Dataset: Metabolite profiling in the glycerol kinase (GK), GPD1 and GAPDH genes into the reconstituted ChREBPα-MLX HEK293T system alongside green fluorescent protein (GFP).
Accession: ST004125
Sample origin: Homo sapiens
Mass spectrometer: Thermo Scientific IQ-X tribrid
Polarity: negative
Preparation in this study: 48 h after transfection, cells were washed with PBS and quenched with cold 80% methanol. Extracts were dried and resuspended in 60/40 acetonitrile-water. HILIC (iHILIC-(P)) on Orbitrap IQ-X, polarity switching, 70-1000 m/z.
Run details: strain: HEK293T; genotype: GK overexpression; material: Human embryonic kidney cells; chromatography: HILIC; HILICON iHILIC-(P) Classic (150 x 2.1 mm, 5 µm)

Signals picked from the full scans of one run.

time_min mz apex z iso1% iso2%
7.59 98.025 1.8e5 1 8 -
7.59 128.029 4.8e4 - - -
7.59 99.056 2.8e4 - - -
7.59 100.004 1.4e4 - - -
7.61 125.036 1.7e5 - - -
7.61 147.043 1.6e5 - - -
7.61 101.072 1.4e5 - - -
7.61 84.045 9.4e4 - - -
7.61 167.044 5.8e4 - - -
7.61 115.051 5.1e4 - - -
7.61 329.087 3.6e4 - - -
7.61 313.113 3.0e4 - - -
7.61 712.138 2.7e4 - - -
7.61 491.086 2.2e4 - - -
7.61 144.601 2.1e4 - - -
7.61 123.045 2.0e4 - - -
7.61 105.997 1.7e4 - - -
7.61 239.077 1.7e4 - - -
7.61 315.070 1.5e4 - - -
7.61 314.086 1.5e4 - - -
7.61 202.072 1.3e4 - - -
7.63 98.967 2.2e5 - - -
7.63 87.009 1.5e5 - - -
7.63 204.051 9.3e4 - - -
7.63 314.097 9.1e4 - - -
7.63 330.071 9.1e4 - - -
7.63 82.030 8.0e4 - - -
7.63 129.019 6.9e4 - - -
7.63 100.040 6.1e4 - - -
7.63 222.044 6.0e4 - - -
7.63 187.072 5.5e4 - - -
7.63 111.020 5.5e4 - - -
7.63 86.025 4.5e4 - - -
7.63 97.041 4.2e4 - - -
7.63 129.032 4.2e4 - - -
7.63 135.045 4.1e4 - - -
7.63 250.093 3.5e4 - - -
7.63 146.514 3.5e4 - - -
7.63 611.144 3.3e4 1 40 -
7.63 145.580 3.3e4 - - -
7.63 265.083 3.2e4 - - -
7.63 345.035 2.9e4 - - -
7.63 93.035 2.7e4 - - -
7.63 175.061 2.4e4 - - -
7.63 72.993 1.8e4 - - -
7.63 213.052 1.5e4 - - -
7.63 126.020 1.4e4 - - -
7.66 315.081 2.1e5 - - -
7.66 96.009 1.4e5 - - -
7.66 969.184 1.3e5 1 41 -
7.66 168.028 9.9e4 - - -
7.66 105.002 9.0e4 - - -
7.66 89.028 7.7e4 1 12 18
7.66 183.018 5.8e4 - - -
7.66 156.066 4.3e4 - - -
7.66 434.123 3.2e4 - - -
7.66 343.126 2.1e4 - - -
7.66 83.014 1.8e4 - - -
7.66 219.087 1.5e4 - - -
7.68 808.170 1.0e5 - - -
7.68 184.002 8.5e4 - - -
7.68 73.567 5.2e4 - - -
7.68 847.110 5.1e4 - - -
7.68 209.012 2.9e4 - - -
7.68 687.106 2.8e4 - - -
7.68 855.141 2.6e4 - - -
7.68 116.900 2.5e4 - - -
7.68 831.137 2.2e4 - - -
7.68 102.028 1.7e4 - - -
7.68 300.120 1.6e4 - - -
7.71 191.056 5.6e4 - - -
7.71 172.025 4.9e4 - - -
7.71 247.039 4.1e4 - - -
7.71 159.030 3.7e4 - - -
7.71 576.030 2.4e4 - - -
7.71 993.655 1.7e4 - - -
7.71 183.041 1.6e4 - - -
7.71 408.012 1.4e4 - - -
7.71 793.171 1.3e4 - - -
7.73 73.568 6.1e4 - - -
7.73 698.078 4.5e4 1 28 35
7.73 291.083 2.2e4 - - -
7.73 558.064 1.5e4 - - -
7.76 578.009 4.3e4 - - -
7.76 175.037 3.7e4 - - -
7.76 562.035 2.8e4 - - -
7.76 684.083 2.2e4 - - -
7.76 787.116 1.4e4 - - -
7.78 837.149 1.2e5 1 35 -
7.78 193.018 3.6e4 - - -
7.78 471.105 1.4e4 - - -
7.81 174.029 1.0e5 - - -
7.81 196.023 6.2e4 - - -
7.81 211.997 5.8e4 - - -
7.81 154.012 4.6e4 - - -
7.81 371.071 3.4e4 - - -
7.81 100.986 3.3e4 - - -
7.81 795.139 3.0e4 - - -
7.81 448.168 2.5e4 - - -
7.81 116.900 2.1e4 - - -
7.81 412.031 1.8e4 - - -
7.81 187.025 1.7e4 - - -
7.81 72.970 1.4e4 - - -
7.81 145.051 1.4e4 - - -
7.83 71.014 1.0e5 - - -
7.83 175.038 9.1e4 - - -
7.83 96.993 5.1e4 - - -
7.83 387.045 3.7e4 - - -
7.83 169.986 2.4e4 - - -
7.83 173.434 2.0e4 - - -
7.83 196.073 2.0e4 - - -
7.83 329.060 2.0e4 - - -
7.83 345.034 1.7e4 - - -
7.83 519.080 1.6e4 - - -
7.85 72.009 3.9e4 - - -
7.85 70.030 3.4e4 - - -
7.85 84.045 3.3e4 - - -
7.85 174.650 1.9e4 - - -
7.85 89.037 1.4e4 - - -
7.88 131.035 1.5e5 1 9 78
7.88 114.023 4.3e4 - - -
7.88 580.121 3.1e4 - - -
7.88 213.017 2.8e4 - - -
7.88 87.045 2.4e4 - - -
7.88 682.127 1.3e4 - - -
7.90 173.009 8.7e4 - - -
7.90 243.098 7.2e4 - - -
7.90 111.009 4.6e4 - - -
7.90 134.895 3.6e4 - - -
7.90 283.105 1.4e4 - - -
7.93 249.985 1.9e5 - - -
7.93 144.067 1.0e5 - - -
7.93 308.099 8.3e4 - - -
7.93 247.094 7.7e4 - - -
7.93 188.056 7.3e4 - - -
7.93 90.986 7.2e4 - - -
7.93 162.041 5.5e4 - - -
7.93 144.030 5.1e4 - - -
7.93 86.025 4.1e4 - - -
7.93 463.096 3.4e4 - - -
7.93 197.012 2.9e4 - - -
7.93 113.038 2.6e4 - - -
7.93 163.007 2.6e4 - - -
7.93 305.045 2.0e4 - - -
7.93 172.958 1.6e4 - - -
7.93 102.038 1.5e4 - - -
7.95 146.028 1.2e5 - - -
7.95 177.040 8.4e4 - - -
7.95 217.083 5.3e4 - - -
7.95 157.014 5.1e4 - - -
7.95 381.043 4.7e4 - - -
7.95 254.698 3.1e4 - - -
7.98 450.173 4.4e4 1 21 -
7.98 437.960 2.2e4 - - -
7.98 237.055 1.7e4 - - -
8.00 337.093 5.8e4 - - -
8.00 257.091 5.4e4 - - -
8.00 118.952 3.6e4 - - -
8.00 229.029 3.6e4 - - -
8.00 373.084 1.7e4 - - -
8.00 236.031 1.6e4 - - -
8.00 252.004 1.5e4 - - -
8.00 703.225 1.4e4 - - -
8.03 397.114 2.1e5 1 10 -
8.03 218.035 1.8e5 1 6 31
8.03 243.027 1.8e5 1 7 -
8.03 763.246 1.1e5 1 22 -
8.03 272.090 9.0e4 1 8 -
8.03 591.196 6.0e4 - - -
8.03 343.091 4.4e4 - - -
8.03 612.170 4.3e4 - - -
8.03 140.012 3.3e4 - - -
8.03 134.926 2.8e4 - - -
8.03 795.236 2.5e4 - - -
8.03 774.262 2.2e4 - - -
8.03 429.104 2.0e4 - - -
8.03 580.180 1.8e4 - - -
8.03 196.926 1.7e4 - - -
8.03 240.045 1.6e4 - - -
8.03 209.070 1.6e4 - - -
8.03 739.216 1.5e4 - - -
8.03 271.106 1.4e4 - - -
8.05 731.256 1.8e5 1 26 -
8.05 233.078 1.4e5 1 8 -
8.05 306.051 1.1e5 - - -
8.05 242.080 1.1e5 1 7 -
8.05 445.091 1.0e5 - - -
8.05 228.064 9.7e4 1 6 -
8.05 200.069 4.8e4 - - -
8.05 269.089 3.6e4 - - -
8.05 205.035 3.1e4 - - -
8.05 288.084 3.1e4 - - -
8.05 226.049 2.9e4 - - -
8.05 184.038 2.8e4 - - -
8.05 584.167 2.7e4 - - -
8.05 166.015 2.4e4 - - -
8.05 123.993 2.3e4 - - -
8.05 365.125 2.1e4 - - -
8.05 138.980 2.0e4 - - -
8.05 489.117 2.0e4 - - -
8.05 167.035 1.9e4 - - -
8.05 229.059 1.9e4 - - -
8.05 608.212 1.8e4 - - -
8.08 307.115 2.0e5 1 12 -
8.08 386.062 1.8e5 - - -
8.08 720.204 1.5e5 1 20 -
8.08 537.138 9.2e4 1 16 -
8.08 300.049 8.6e4 - - -
8.08 569.128 6.0e4 - - -
8.08 752.194 3.8e4 - - -
8.08 903.270 2.9e4 - - -
8.08 89.021 1.9e4 - - -
8.10 103.004 1.8e5 1 3 -
8.10 709.152 1.1e5 1 20 -
8.10 479.128 5.5e4 - - -
8.10 892.217 2.8e4 - - -
8.10 275.017 2.4e4 - - -
8.10 225.999 1.5e4 - - -
8.13 698.099 1.0e5 - - -
8.13 351.006 8.3e4 - - -
8.13 225.099 6.0e4 1 8 -
8.13 212.963 5.9e4 - - -
8.13 192.988 5.5e4 - - -
8.13 478.090 4.0e4 1 20 -
8.13 359.168 3.9e4 - - -
8.13 881.165 3.7e4 - - -
8.13 248.984 3.3e4 - - -
8.13 380.976 3.2e4 - - -
8.13 250.973 3.1e4 - - -
8.13 256.969 2.9e4 - - -
8.13 365.002 2.2e4 - - -
8.13 152.996 2.0e4 - - -
8.13 472.062 1.9e4 - - -
8.13 163.025 1.8e4 - - -
8.13 564.042 1.4e4 - - -
8.13 288.929 1.3e4 - - -
8.13 272.955 1.3e4 - - -
8.15 73.029 8.7e4 - - -
8.15 208.962 6.6e4 - - -
8.15 197.003 5.3e4 - - -
8.15 366.966 5.3e4 - - -
8.15 640.143 4.8e4 - - -
8.15 270.932 4.2e4 - - -
8.15 99.009 4.1e4 - - -
8.15 78.960 2.7e4 - - -
8.15 229.083 2.5e4 - - -
8.15 274.980 2.4e4 - - -
8.15 193.035 2.4e4 - - -
8.15 410.027 2.1e4 - - -
8.15 402.072 1.4e4 - - -
8.15 449.080 1.3e4 - - -
8.18 319.043 1.4e5 - - -
8.18 327.029 1.0e5 - - -
8.18 253.050 1.0e5 1 9 -
8.18 171.013 1.0e5 - - -
8.18 302.056 6.5e4 - - -
8.18 133.014 5.0e4 - - -
8.18 495.042 4.8e4 - - -
8.18 173.540 3.1e4 - - -
8.18 326.033 2.4e4 - - -
8.20 174.088 1.6e5 1 7 -
8.20 317.028 1.3e5 - - -
8.20 131.083 1.2e5 1 6 -
8.20 325.014 2.1e4 - - -
8.23 558.064 4.4e4 - - -
8.23 274.104 4.0e4 - - -
8.23 360.016 2.9e4 - - -
8.25 259.022 1.4e5 - - -
8.25 194.997 1.3e5 - - -
8.25 401.015 5.2e4 - - -
8.25 203.067 5.1e4 - - -
8.25 171.041 4.8e4 - - -
8.25 493.026 3.2e4 - - -
8.25 185.057 3.0e4 - - -
8.25 352.057 1.6e4 - - -
8.25 476.074 1.5e4 - - -
8.25 166.018 1.4e4 - - -
8.28 89.027 1.2e5 1 6 30
8.28 508.986 7.4e4 - - -
8.28 380.945 7.1e4 - - -
8.28 268.916 5.3e4 - - -
8.28 365.999 2.1e4 - - -
8.28 94.982 2.0e4 - - -
8.28 160.949 1.8e4 - - -
8.28 337.000 1.7e4 - - -
8.28 74.026 1.5e4 - - -
8.28 89.029 1.5e4 - - -
8.28 114.058 1.4e4 - - -
8.30 644.029 1.7e5 1 19 9
8.30 200.986 1.6e5 1 9 -
8.30 398.955 1.1e5 - - -
8.30 789.139 1.0e5 1 32 -
8.30 116.960 8.6e4 - - -
8.30 265.148 7.1e4 1 14 -
8.30 96.966 6.1e4 - - -
8.30 776.071 5.6e4 - - -
8.30 246.968 5.4e4 - - -
8.30 127.015 3.8e4 - - -
8.30 96.967 3.7e4 - - -
8.30 228.957 3.4e4 - - -
8.30 85.029 3.3e4 - - -
8.30 435.145 3.3e4 - - -
8.30 174.947 2.8e4 - - -
8.30 72.009 2.4e4 - - -
8.30 87.045 2.0e4 - - -
8.30 423.030 1.9e4 - - -
8.30 156.066 1.9e4 - - -
8.30 96.960 1.9e4 - - -
8.30 154.975 1.8e4 - - -
8.30 158.046 1.7e4 - - -
8.30 126.056 1.7e4 - - -
8.30 172.958 1.5e4 - - -
8.30 155.046 1.5e4 - - -
8.30 709.049 1.5e4 - - -
8.30 83.014 1.4e4 - - -
8.33 111.020 2.1e5 1 4 -
8.33 90.028 2.0e5 - - -
8.33 112.986 1.9e5 - - -
8.33 380.026 1.8e5 - - -
8.33 98.967 1.7e5 - - -
8.33 134.047 1.5e5 1 6 -
8.33 87.009 1.3e5 - - -
8.33 151.518 1.1e5 - - -
8.33 628.055 1.1e5 1 20 -
8.33 632.070 1.1e5 1 15 -
8.33 494.047 1.0e5 - - -
8.33 248.957 1.0e5 - - -
8.33 313.044 8.2e4 - - -
8.33 151.521 8.0e4 - - -
8.33 300.049 8.0e4 - - -
8.33 96.009 7.2e4 - - -
8.33 82.030 6.7e4 - - -
8.33 100.040 6.2e4 - - -
8.33 710.047 5.9e4 1 26 -
8.33 282.038 5.5e4 - - -
8.33 182.997 4.9e4 - - -
8.33 334.125 4.7e4 - - -
8.33 614.060 4.7e4 - - -
8.33 126.905 4.5e4 - - -
8.33 95.980 4.5e4 - - -
8.33 487.099 4.1e4 - - -
8.33 201.017 3.9e4 - - -
8.33 75.009 3.8e4 - - -
8.33 684.051 3.7e4 - - -
8.33 135.045 3.5e4 - - -
8.33 839.091 3.3e4 - - -
8.33 563.067 3.1e4 - - -
8.33 84.009 3.1e4 - - -
8.33 71.014 3.0e4 - - -
8.33 402.995 2.9e4 - - -
8.33 631.073 2.8e4 - - -
8.33 110.025 2.8e4 - - -
8.33 93.035 2.7e4 - - -
8.33 212.075 2.6e4 - - -
8.33 86.025 2.5e4 - - -
8.33 124.040 2.5e4 - - -
8.33 236.077 2.3e4 - - -
8.33 116.900 2.3e4 - - -
8.33 125.036 2.2e4 - - -
8.33 151.768 2.2e4 - - -
8.33 123.056 2.1e4 - - -
8.33 315.532 1.8e4 - - -
8.33 109.041 1.7e4 - - -
8.33 151.772 1.6e4 - - -
8.33 602.145 1.5e4 - - -
8.33 197.097 1.5e4 - - -
8.33 75.633 1.4e4 - - -
8.33 75.634 1.4e4 - - -
8.35 232.010 6.6e4 - - -
8.35 393.094 5.1e4 - - -
8.35 85.004 5.1e4 - - -
8.35 855.065 4.8e4 - - -
8.35 233.078 3.4e4 - - -
8.35 591.061 2.6e4 - - -
8.35 610.065 2.3e4 2 70 -
8.35 91.040 2.2e4 - - -
8.35 94.030 1.5e4 - - -
8.35 112.054 1.4e4 - - -
8.38 211.025 8.2e4 - - -
8.38 130.999 6.7e4 - - -
8.38 403.053 4.8e4 - - -
8.38 604.130 4.6e4 - - -
8.38 102.970 4.4e4 - - -
8.38 113.055 4.2e4 - - -
8.38 459.020 3.6e4 - - -
8.38 288.006 2.7e4 - - -
8.38 815.166 2.7e4 - - -
8.38 382.042 2.5e4 - - -
8.38 517.112 2.2e4 - - -
8.38 158.925 2.1e4 - - -
8.38 443.046 1.8e4 - - -
8.38 250.973 1.4e4 - - -
8.40 501.030 1.2e5 - - -
8.40 247.984 9.6e4 - - -
8.40 271.984 2.8e4 - - -
8.40 670.055 2.6e4 - - -
8.40 200.947 2.3e4 - - -
8.40 614.088 2.2e4 - - -
8.40 327.950 1.8e4 - - -
8.40 193.015 1.6e4 - - -
